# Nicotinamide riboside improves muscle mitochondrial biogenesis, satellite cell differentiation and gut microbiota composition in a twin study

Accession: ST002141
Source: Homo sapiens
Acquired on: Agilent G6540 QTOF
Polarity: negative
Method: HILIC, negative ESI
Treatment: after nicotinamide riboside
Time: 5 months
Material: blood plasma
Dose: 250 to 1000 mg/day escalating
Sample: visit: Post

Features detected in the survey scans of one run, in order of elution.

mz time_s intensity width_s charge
731.000 62 1.0e3 20 -
414.997 62 1.0e3 31 -
212.995 62 1.0e3 15 -
399.001 62 1.0e3 17 -
721.002 62 1.0e3 16 -
679.006 62 9.9e2 7 -
729.000 62 9.5e2 17 -
666.997 62 9.4e2 29 -
691.002 62 9.4e2 29 -
845.003 62 9.3e2 28 -
134.865 62 9.2e2 4 -
651.001 62 9.1e2 25 -
791.015 62 9.1e2 6 -
861.009 62 8.8e2 31 -
717.007 62 8.8e2 7 -
825.007 62 8.8e2 34 -
793.005 62 8.7e2 47 -
803.003 62 8.5e2 24 -
799.000 62 8.5e2 7 -
260.996 62 8.1e2 10 -
170.987 62 7.9e2 13 -
759.008 62 7.8e2 6 -
187.003 62 7.6e2 4 -
332.998 63 1.2e3 11 -
594.999 63 1.2e3 13 -
558.998 63 1.2e3 30 -
298.996 63 1.2e3 15 -
560.998 63 1.2e3 41 -
412.996 63 1.2e3 24 -
586.998 63 1.1e3 33 -
575.000 63 1.1e3 12 -
424.992 63 1.1e3 17 -
360.997 63 1.1e3 5 -
493.000 63 1.1e3 9 -
719.002 63 1.0e3 11 -
280.994 63 1.0e3 4 -
388.997 63 1.0e3 9 -
735.003 63 1.0e3 9 -
805.004 63 1.0e3 12 -
671.004 63 9.9e2 23 -
694.999 63 9.8e2 24 -
192.990 63 9.6e2 17 -
633.004 63 9.5e2 3 -
703.004 63 9.5e2 16 -
749.000 63 9.2e2 8 -
700.999 63 9.1e2 14 -
316.986 63 9.1e2 5 -
685.003 63 9.1e2 15 -
881.003 63 9.0e2 7 -
236.996 63 8.6e2 11 -
675.004 63 8.6e2 10 1
885.013 63 8.3e2 41 -
903.005 63 8.1e2 8 -
554.997 64 1.2e3 15 -
565.004 64 1.0e3 10 -
317.001 64 1.0e3 4 -
598.999 64 9.7e2 12 -
811.003 64 9.2e2 21 -
278.989 64 8.8e2 10 -
889.008 64 8.3e2 20 -
1005.009 64 8.2e2 11 -
320.997 64 1.2e3 11 -
254.990 64 1.1e3 6 -
639.002 64 1.1e3 26 -
656.995 64 9.2e2 11 -
645.003 64 9.1e2 46 -
195.053 64 8.9e2 2 -
819.005 64 8.7e2 22 -
360.994 64 8.5e2 9 -
746.999 64 8.3e2 23 -
893.005 64 7.7e2 26 -
743.003 65 1.1e3 24 -
717.002 65 8.7e2 13 -
791.001 65 8.4e2 46 -
334.992 65 1.0e3 4 -
643.001 65 8.6e2 8 -
795.008 66 9.0e2 26 -
400.990 67 1.1e3 4 -
707.000 67 8.5e2 45 -
773.005 67 7.9e2 15 -
436.992 67 1.2e3 18 -
743.004 67 9.3e2 18 -
1107.010 67 8.1e2 7 -
316.991 68 1.0e3 7 -
468.999 68 1.0e3 12 -
647.000 68 9.3e2 10 -
785.010 68 8.0e2 12 -
374.990 68 1.2e3 10 -
657.006 68 1.0e3 32 -
588.330 68 9.3e2 3 -
364.991 68 8.7e2 4 -
636.350 69 1.0e3 4 -
563.005 69 8.6e2 11 -
400.998 70 9.5e2 9 -
699.001 70 9.2e2 26 -
389.001 70 9.0e2 6 -
502.997 70 8.8e2 15 -
556.316 70 7.8e2 4 -
616.998 70 1.1e3 45 -
370.993 70 9.8e2 6 -
787.011 70 7.9e2 10 -
613.000 71 9.4e2 27 -
384.988 71 9.1e2 5 -
329.004 71 9.1e2 5 -
715.006 71 8.4e2 9 -
688.997 71 8.1e2 12 -
614.999 72 9.3e2 10 -
119.036 72 8.6e2 16 -
763.008 72 8.1e2 22 -
364.999 72 8.0e2 10 -
280.984 72 7.8e2 5 -
554.304 72 7.7e2 3 -
492.999 73 9.7e2 28 -
605.006 73 9.6e2 9 -
442.993 73 8.3e2 2 -
833.008 73 8.2e2 43 -
481.004 73 7.8e2 5 -
452.999 73 1.2e3 11 -
465.000 73 1.1e3 9 -
509.003 73 1.0e3 4 -
292.991 73 9.4e2 4 -
354.990 74 1.1e3 4 -
585.004 74 9.6e2 10 -
649.007 74 8.9e2 5 -
685.001 74 8.0e2 17 -
322.991 75 8.4e2 8 -
614.343 75 7.8e2 4 -
288.994 75 1.1e3 9 -
420.999 75 1.1e3 13 -
558.997 75 9.2e2 15 -
310.997 75 9.1e2 7 -
318.992 75 8.7e2 5 -
558.333 76 1.2e3 3 -
548.999 76 1.0e3 4 -
739.004 76 7.8e2 23 -
797.007 76 7.7e2 13 -
406.996 76 1.2e3 18 -
677.006 76 1.1e3 18 -
394.988 76 1.0e3 6 -
296.997 76 9.9e2 27 -
483.002 76 9.4e2 6 -
725.004 76 8.2e2 19 -
340.997 77 1.0e3 4 -
447.000 77 9.4e2 7 -
274.994 77 9.4e2 23 -
388.999 77 9.4e2 13 -
506.997 77 9.4e2 7 -
413.001 77 9.1e2 6 -
575.001 77 8.4e2 14 -
740.998 77 8.3e2 7 -
506.326 78 1.0e3 2 -
366.997 78 9.5e2 32 -
455.001 78 9.3e2 10 -
705.003 78 7.6e2 10 -
316.992 78 9.0e2 13 -
647.010 78 8.0e2 5 -
554.343 79 1.0e3 3 -
352.994 79 9.7e2 12 -
394.993 79 9.5e2 6 -
424.999 79 9.3e2 15 -
889.006 79 8.7e2 23 -
725.010 79 8.5e2 4 -
336.992 79 8.3e2 5 -
504.311 79 8.1e2 4 -
524.999 79 1.2e3 8 -
306.996 79 1.1e3 17 -
587.000 79 1.1e3 31 -
470.997 79 1.0e3 37 -
584.996 79 9.6e2 12 -
480.998 79 9.1e2 2 -
599.000 79 9.0e2 7 -
302.991 79 9.0e2 15 -
811.019 79 8.5e2 4 -
767.000 79 8.5e2 23 -
535.000 80 1.0e3 46 -
504.997 80 9.7e2 5 -
506.987 80 9.2e2 4 -
557.004 80 9.2e2 4 -
392.986 80 9.0e2 6 -
416.996 80 8.8e2 10 -
672.994 80 8.6e2 8 -
711.005 80 8.6e2 31 -
436.995 80 8.5e2 3 -
901.011 80 8.1e2 35 -
494.995 80 7.8e2 7 -
657.000 81 9.4e2 14 -
236.981 81 9.2e2 12 -
446.994 81 9.2e2 5 -
727.004 81 8.9e2 40 -
438.998 81 1.0e3 19 -
298.996 81 9.9e2 25 -
1554.998 81 9.7e2 3 1
619.002 81 9.6e2 29 -
549.008 81 9.3e2 4 -
330.999 81 9.0e2 6 -
460.996 81 8.3e2 20 -
691.012 81 7.8e2 4 -
362.989 82 9.9e2 14 -
646.999 82 9.8e2 31 -
348.995 82 9.4e2 6 -
689.004 82 8.0e2 20 -
292.988 82 7.7e2 17 -
370.997 83 1.1e3 8 -
262.994 83 1.0e3 22 -
464.996 83 1.0e3 7 -
212.995 83 9.0e2 26 -
1025.634 83 8.8e2 4 -
288.997 83 7.7e2 9 -
368.995 83 1.2e3 6 -
540.996 83 1.2e3 28 -
342.989 83 1.1e3 13 -
336.996 83 9.4e2 4 -
643.007 83 9.4e2 9 -
629.002 83 8.9e2 18 -
596.356 83 8.7e2 2 -
511.002 83 8.6e2 10 -
641.000 83 8.3e2 33 -
226.995 84 1.1e3 13 -
526.316 84 1.0e3 3 -
424.992 84 9.4e2 22 -
354.992 84 8.6e2 7 -
578.994 84 8.0e2 12 -
605.001 85 1.1e3 70 -
570.999 85 9.2e2 17 -
436.996 85 9.2e2 25 -
449.001 85 8.8e2 6 -
447.004 85 8.6e2 9 -
659.004 85 8.1e2 10 -
490.995 86 1.2e3 59 -
496.999 86 1.0e3 48 -
444.996 86 1.0e3 16 -
462.996 86 1.0e3 10 -
480.995 86 9.4e2 6 -
341.000 86 9.4e2 10 -
346.999 86 8.5e2 4 -
520.995 86 7.9e2 10 -
600.995 86 7.8e2 5 -
606.995 86 7.8e2 5 -
505.002 86 1.2e3 17 -
486.995 86 1.1e3 39 -
651.000 86 1.0e3 10 -
364.990 86 1.0e3 4 -
561.003 86 1.0e3 5 -
515.000 86 9.5e2 12 -
581.005 86 9.4e2 10 -
362.996 86 9.3e2 15 -
394.989 86 9.2e2 8 -
576.999 86 9.1e2 4 -
475.000 86 8.8e2 7 -
622.998 86 8.8e2 18 -
869.009 86 8.0e2 8 -
585.001 87 1.1e3 9 -
452.998 87 1.1e3 13 -
254.991 87 8.5e2 6 -
624.999 87 8.4e2 37 -
713.000 87 8.0e2 25 -
412.995 87 1.1e3 21 -
556.325 87 1.1e3 2 -
503.004 87 1.1e3 6 -
484.993 87 1.0e3 6 -
653.003 87 9.8e2 11 -
963.014 87 9.3e2 13 -
266.990 87 8.9e2 9 -
386.988 87 8.7e2 6 -
545.000 87 8.6e2 9 -
574.992 87 8.1e2 6 -
558.993 88 1.2e3 6 -
566.998 88 1.2e3 16 -
463.002 88 1.1e3 4 -
450.998 88 1.1e3 6 -
336.992 88 1.1e3 39 -
316.994 88 9.6e2 19 -
563.005 88 9.4e2 9 -
632.999 88 9.2e2 19 -
771.013 88 7.9e2 10 -
599.003 89 1.2e3 8 -
402.997 89 1.2e3 23 -
344.988 89 1.1e3 23 -
373.001 89 1.1e3 24 -
537.000 89 1.0e3 34 -
532.998 89 9.9e2 18 -
446.998 89 9.5e2 6 -
649.007 89 9.1e2 10 -
691.002 89 8.9e2 26 -
841.006 89 8.3e2 18 -
328.990 89 7.9e2 10 -
422.999 89 1.2e3 7 -
338.995 89 1.2e3 23 -
368.992 89 1.1e3 28 -
384.993 89 9.6e2 15 -
661.004 89 8.9e2 20 -
552.999 89 8.9e2 18 -
919.002 89 8.6e2 7 -
703.001 89 8.2e2 21 -
410.990 89 8.1e2 8 -
805.006 89 7.8e2 45 -
795.001 89 7.7e2 6 -
224.763 90 1.0e3 6 -
480.998 90 9.8e2 11 -
388.993 90 9.6e2 13 -
683.000 90 9.5e2 12 -
655.003 90 8.9e2 7 -
510.999 90 8.8e2 15 -
485.000 90 8.8e2 7 -
560.995 90 8.7e2 7 -
687.001 90 8.6e2 16 -
684.999 90 8.6e2 28 -
602.999 90 8.4e2 28 -
673.002 90 8.2e2 18 -
745.003 90 8.2e2 28 -
827.008 90 8.1e2 24 -
667.003 90 8.0e2 11 -
717.003 90 8.0e2 16 -
607.003 90 7.7e2 5 -
354.999 90 7.6e2 4 -
382.998 90 1.2e3 12 -
621.005 90 9.6e2 20 -
671.002 90 9.5e2 18 -
399.002 90 9.3e2 5 -
512.996 90 9.1e2 12 -
252.991 90 9.0e2 4 -
584.993 90 8.9e2 6 -
78.919 90 8.8e2 3 -
712.999 90 8.6e2 4 -
222.765 90 8.6e2 4 -
759.003 90 7.8e2 7 -
400.992 91 1.2e3 6 -
516.998 91 1.1e3 43 -
506.998 91 9.8e2 18 -
568.998 91 9.7e2 6 -
741.008 91 8.9e2 19 -
653.013 91 8.8e2 6 -
442.994 91 8.3e2 17 -
959.024 91 8.3e2 6 -
821.009 91 7.8e2 7 -
334.993 92 9.9e2 20 -
615.002 92 9.9e2 19 -
462.995 92 9.8e2 14 -
665.002 92 9.5e2 40 -
628.998 92 9.5e2 3 -
767.004 92 7.8e2 35 -
238.995 92 7.7e2 40 -
330.989 92 9.8e2 3 -
635.004 92 9.0e2 12 -
302.987 92 8.2e2 4 -
731.006 92 8.1e2 18 -
259.000 93 1.2e3 17 -
601.003 93 9.5e2 8 -
763.002 93 7.8e2 4 -
631.001 94 1.1e3 10 -
384.995 94 1.0e3 23 -
700.999 94 9.0e2 10 -
550.995 94 8.7e2 5 -
506.990 94 8.7e2 5 -
526.997 94 9.6e2 13 -
484.992 94 9.3e2 5 -
694.999 94 9.1e2 25 -
626.996 94 8.3e2 6 -
679.000 95 9.9e2 9 -
344.993 95 9.3e2 7 -
575.001 95 9.2e2 12 -
461.000 95 8.5e2 8 -
707.011 95 8.2e2 7 -
404.998 95 7.9e2 13 -
290.987 95 7.7e2 9 -
350.996 96 1.1e3 7 -
502.997 96 1.0e3 15 -
743.002 96 8.3e2 45 -
749.001 96 7.9e2 56 -
250.992 96 7.9e2 15 -
228.990 96 7.9e2 7 -
500.993 97 1.1e3 4 -
588.998 97 1.0e3 41 -
499.000 97 9.6e2 15 -
346.994 97 9.5e2 13 -
420.990 97 8.5e2 8 -
561.001 97 8.1e2 16 -
372.990 97 7.7e2 3 -
844.999 97 9.0e2 6 -
318.982 97 8.3e2 6 -
759.010 97 8.2e2 7 -
364.989 97 7.9e2 7 -
754.997 98 1.0e3 8 -
370.996 98 9.4e2 31 -
648.999 98 9.2e2 29 -
306.997 98 8.7e2 6 -
226.992 98 8.0e2 9 -
394.990 98 1.0e3 5 -
482.993 98 9.3e2 12 -
526.989 98 8.3e2 6 -
610.994 98 8.2e2 4 -
620.998 98 8.2e2 26 -
712.988 98 7.9e2 6 -
590.990 98 7.7e2 6 -
256.987 99 1.0e3 19 -
348.994 99 9.4e2 20 -
354.992 99 8.5e2 9 -
284.995 99 8.5e2 7 -
552.997 99 8.5e2 10 -
666.997 99 8.5e2 17 -
